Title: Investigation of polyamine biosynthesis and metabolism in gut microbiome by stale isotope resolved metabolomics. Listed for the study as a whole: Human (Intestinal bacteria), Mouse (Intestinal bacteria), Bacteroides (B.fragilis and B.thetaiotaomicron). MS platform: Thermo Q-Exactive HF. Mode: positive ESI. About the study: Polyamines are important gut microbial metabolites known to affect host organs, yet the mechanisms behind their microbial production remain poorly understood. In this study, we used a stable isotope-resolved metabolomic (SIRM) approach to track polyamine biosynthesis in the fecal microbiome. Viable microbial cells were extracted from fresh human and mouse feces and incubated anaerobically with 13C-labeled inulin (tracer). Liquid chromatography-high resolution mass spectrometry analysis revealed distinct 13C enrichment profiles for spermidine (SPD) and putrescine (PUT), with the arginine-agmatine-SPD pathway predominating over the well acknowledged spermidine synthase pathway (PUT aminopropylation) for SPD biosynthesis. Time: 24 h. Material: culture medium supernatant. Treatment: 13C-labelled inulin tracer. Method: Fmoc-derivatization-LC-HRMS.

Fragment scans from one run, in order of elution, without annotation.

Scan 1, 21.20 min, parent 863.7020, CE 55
63.419;88 70.261;92 119.682;94 151.119;100 168.868;99

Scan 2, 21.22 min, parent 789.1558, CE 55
87.816;77 98.189;77 163.639;84 320.270;84 776.560;100

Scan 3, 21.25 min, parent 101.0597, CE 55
52.640;88 53.303;91 63.700;90 83.664;100

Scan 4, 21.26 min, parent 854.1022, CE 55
67.010;82 148.872;77 164.816;80 220.230;77 242.914;74 377.235;83 392.949;78 427.375;82 557.462;100 702.282;100 799.365;97

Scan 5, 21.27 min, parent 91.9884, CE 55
71.991;85 88.632;100

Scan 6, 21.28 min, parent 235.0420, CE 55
68.397;80 69.658;90 73.634;91 74.069;79 82.574;88 89.751;100 93.082;82 107.818;91 126.333;94 200.850;90

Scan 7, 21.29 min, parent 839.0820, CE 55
66.916;78 68.938;99 89.947;76 155.946;95 222.865;87 243.780;100 262.185;92 263.970;77 509.664;91 511.728;85

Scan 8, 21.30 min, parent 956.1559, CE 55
112.897;91 121.077;92 124.094;83 132.115;90 349.070;96 494.111;100 516.102;93 836.230;99

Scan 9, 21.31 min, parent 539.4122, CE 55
59.266;91 66.711;82 68.583;87 73.264;78 98.190;88 101.866;79 387.129;100

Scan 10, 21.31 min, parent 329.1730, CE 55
54.032;47 57.936;100 124.087;98 145.004;60

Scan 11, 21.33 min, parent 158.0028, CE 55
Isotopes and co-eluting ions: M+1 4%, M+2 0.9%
55.935;29 60.987;3 71.930;3 72.938;16 78.998;32 89.940;3 90.948;6 97.008;100 106.992;22 107.951;3 120.024;3 125.003;48 128.951;7 135.945;3 146.961;3 148.019;2 153.956;2

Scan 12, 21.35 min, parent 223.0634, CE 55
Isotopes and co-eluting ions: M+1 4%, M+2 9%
55.935;13 61.011;2 73.048;38 75.027;4 79.055;4 91.058;69 93.037;2 93.070;20 102.948;2 132.957;2 134.981;9 145.168;2 150.976;20 151.024;8 155.975;11 156.987;8 165.056;2 166.971;23 167.055;4 169.034;16 171.002;3 178.971;93 179.801;2 179.974;2 184.981;4 192.979;4 194.966;11 196.978;5 207.032;11 209.011;100 210.012;12 214.986;11

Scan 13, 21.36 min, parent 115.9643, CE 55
54.703;71 59.928;72 60.624;76 63.577;84 63.711;70 70.224;79 77.264;72 101.443;81 113.156;100

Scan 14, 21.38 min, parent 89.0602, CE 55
50.405;74 52.856;88 54.108;83 54.869;100 66.239;89 67.512;90

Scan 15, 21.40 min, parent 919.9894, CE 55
85.064;81 90.074;85 116.143;91 357.201;86 376.685;100 717.777;92

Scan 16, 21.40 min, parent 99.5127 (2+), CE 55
53.039;3 55.055;17 57.034;4 57.936;12 79.055;20 81.070;100 82.074;9 88.005;6 97.010;4 115.964;6 116.972;4 117.960;1 133.975;1

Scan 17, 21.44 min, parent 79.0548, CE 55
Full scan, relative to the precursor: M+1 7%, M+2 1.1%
50.016;1 51.024;4 53.039;29 54.043;1 55.019;2 61.011;1 63.999;3 77.039;4 79.055;100

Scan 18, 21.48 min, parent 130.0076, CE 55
55.055;1 55.935;62 56.936;2 57.936;4 60.987;9 69.071;6 71.930;27 72.938;12 78.998;22 86.097;2 88.113;100 88.969;2 89.116;1 89.940;13 90.948;2 97.008;86 107.951;14 116.972;2 120.024;11 125.961;12

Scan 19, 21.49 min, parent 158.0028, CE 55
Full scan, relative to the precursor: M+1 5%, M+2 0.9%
55.935;47 60.987;3 71.930;4 72.938;23 78.998;25 88.969;2 89.940;3 90.948;10 97.008;100 105.935;2 106.992;22 107.950;4 113.964;3 120.024;3 125.003;51 125.961;4 128.951;11 135.945;4 146.961;7 148.018;1 153.956;2

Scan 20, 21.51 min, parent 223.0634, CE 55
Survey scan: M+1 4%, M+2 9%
55.038;2 55.935;9 61.011;2 73.047;34 91.058;73 92.057;4 92.112;2 93.037;3 93.070;10 102.948;3 114.073;3 148.153;3 155.974;5 166.970;5 167.054;4 169.035;17 171.014;3 177.870;3 178.971;24 196.975;3 207.032;14 209.011;100 210.012;11 214.986;11 215.950;2 215.987;3

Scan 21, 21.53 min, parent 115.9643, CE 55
51.706;69 55.613;74 63.956;99 65.613;78 76.856;88 85.212;100

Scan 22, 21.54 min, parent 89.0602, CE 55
53.901;70 56.554;77 58.770;77 74.185;100 74.579;81 82.487;81 84.151;81

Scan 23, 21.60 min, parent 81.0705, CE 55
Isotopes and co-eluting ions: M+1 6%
53.003;2 53.039;15 54.043;2 55.055;1 65.039;4 66.047;3 79.055;72 81.070;100

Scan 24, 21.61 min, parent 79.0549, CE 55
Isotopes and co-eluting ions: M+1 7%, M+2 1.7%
50.246;87 59.743;79 64.354;92 65.607;81 73.431;100

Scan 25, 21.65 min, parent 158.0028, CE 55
55.935;35 60.987;2 71.930;4 72.938;13 78.998;18 88.969;1 89.940;2 90.948;10 97.008;100 106.992;12 107.951;3 108.958;4 111.023;3 113.964;2 120.024;10 125.003;30 125.961;5 128.951;4 130.008;2 131.974;1 135.945;2 146.961;4 148.018;3 153.956;1

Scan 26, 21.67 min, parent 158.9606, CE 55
72.602;96 74.187;99 80.042;96 81.656;93 90.720;100 125.931;89

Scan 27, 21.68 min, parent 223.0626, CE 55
53.981;82 69.431;90 69.965;86 80.336;100 93.907;97 116.180;89

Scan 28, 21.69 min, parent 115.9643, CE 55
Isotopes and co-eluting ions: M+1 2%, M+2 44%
55.055;14 57.936;3 59.050;6 59.931;2 62.991;3 69.071;2 73.930;2 74.938;7 75.027;28 75.926;3 78.998;4 81.001;3 88.076;3 89.060;1 92.949;3 93.037;100 94.036;2 97.008;36 111.047;2

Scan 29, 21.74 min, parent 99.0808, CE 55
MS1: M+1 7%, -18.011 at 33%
68.157;78 68.743;100 74.063;95 74.116;90

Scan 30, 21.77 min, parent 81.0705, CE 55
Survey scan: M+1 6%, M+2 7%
53.003;2 53.039;17 54.035;18 55.055;1 65.039;3 66.047;3 79.055;72 81.070;100

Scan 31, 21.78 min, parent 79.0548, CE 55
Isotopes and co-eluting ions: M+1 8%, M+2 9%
50.178;84 51.819;95 52.825;99 55.611;98 71.389;100

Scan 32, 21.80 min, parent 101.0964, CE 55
52.546;79 53.371;71 55.550;73 83.510;100

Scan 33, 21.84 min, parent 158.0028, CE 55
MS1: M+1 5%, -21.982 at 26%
53.040;11 55.055;3 55.935;100 57.034;2 57.071;4 71.930;5 72.045;3 72.938;32 73.946;3 78.998;5 88.969;12 90.948;25 95.050;9 97.008;88 103.055;2 105.935;4 106.992;25 107.951;10 108.959;3 113.964;5 120.023;2 121.923;2 125.003;69 125.961;12 128.951;35 131.049;3 135.945;13 146.961;20 153.956;15

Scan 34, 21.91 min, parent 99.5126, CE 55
51.235;97 66.367;93 68.211;100 88.593;91

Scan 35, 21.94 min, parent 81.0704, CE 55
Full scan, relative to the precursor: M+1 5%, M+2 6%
53.003;2 53.039;15 54.035;16 55.055;2 65.039;4 66.047;3 79.055;72 81.070;100

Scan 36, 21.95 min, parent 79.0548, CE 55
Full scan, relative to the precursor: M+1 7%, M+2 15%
50.016;1 51.024;3 53.039;32 54.043;1 55.019;2 61.011;1 63.999;3 72.938;1 74.938;1 77.039;5 79.055;100

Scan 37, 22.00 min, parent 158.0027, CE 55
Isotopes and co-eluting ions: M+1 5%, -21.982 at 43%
53.039;4 55.055;2 55.935;100 57.034;2 57.071;4 60.987;2 69.071;2 70.959;2 71.930;15 72.045;1 72.938;53 73.946;2 78.998;24 88.969;5 89.940;9 90.948;24 95.049;6 97.008;92 103.055;1 105.045;1 105.935;2 106.992;17 107.951;10 108.958;2 113.964;5 114.055;1 120.023;2 125.003;44 125.961;10 128.951;21 131.974;1 135.945;6 146.961;14 148.019;1 153.956;6

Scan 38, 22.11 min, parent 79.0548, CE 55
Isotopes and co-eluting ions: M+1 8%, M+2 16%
50.016;1 51.024;4 53.039;32 54.043;1 55.019;2 61.012;1 63.999;2 77.039;5 79.055;100

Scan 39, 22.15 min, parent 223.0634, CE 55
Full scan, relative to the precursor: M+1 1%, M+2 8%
55.935;4 57.071;3 62.990;3 69.071;2 73.047;19 74.097;2 75.027;3 79.022;5 79.055;3 81.001;4 91.058;100 92.057;4 93.037;8 93.055;2 93.070;5 95.016;3 96.995;3 105.073;2 114.073;11 121.065;2 132.959;2 149.023;3 151.024;5 155.975;3 167.055;3 169.034;18 171.014;4 190.999;6 192.977;3 196.975;3 198.991;2 207.031;17 208.031;2 209.011;32 210.011;4 214.985;11

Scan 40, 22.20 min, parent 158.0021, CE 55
93.719;100 94.873;78 98.720;77 110.190;92
